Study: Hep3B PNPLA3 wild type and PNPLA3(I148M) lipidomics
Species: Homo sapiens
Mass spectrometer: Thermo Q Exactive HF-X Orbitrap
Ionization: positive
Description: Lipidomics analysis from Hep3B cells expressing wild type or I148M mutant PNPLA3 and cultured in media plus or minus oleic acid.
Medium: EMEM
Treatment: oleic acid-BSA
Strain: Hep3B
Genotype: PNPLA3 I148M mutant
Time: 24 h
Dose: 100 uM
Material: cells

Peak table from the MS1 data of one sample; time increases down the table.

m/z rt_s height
762.4868 701 6.9e5
687.6304 701 6.9e5
802.5589 702 3.5e6
830.5667 702 1.9e6
1495.1437 703 1.7e6
653.5492 703 1.5e6
728.5221 703 1.1e6
770.5086 704 1.2e6
811.5310 704 5.8e5
804.5526 705 3.4e6
762.5703 705 6.7e5
659.5122 705 6.1e5
1511.1753 705 3.1e6
797.6503 705 1.7e6
1485.1608 705 1.5e6
892.5883 705 1.1e6
496.4203 705 7.6e5
1537.1919 706 4.9e6
690.5419 706 2.5e6
1528.2033 706 1.2e6
875.5625 706 6.9e5
1506.2196 707 7.5e6
753.4869 707 1.8e6
1473.1594 707 1.8e6
615.5342 707 1.0e6
791.5717 708 2.8e6
1539.1983 708 2.5e6
751.5995 708 2.3e6
1531.1497 708 2.0e6
1504.1327 708 1.3e6
826.5588 709 5.0e6
759.7006 709 3.6e6
691.5464 709 1.5e6
760.7157 709 1.5e6
753.2348 709 1.3e6
1561.1887 709 1.2e6
764.5997 709 1.2e6
302.7938 709 7.3e5
1499.1743 710 4.9e6
784.5174 710 2.5e6
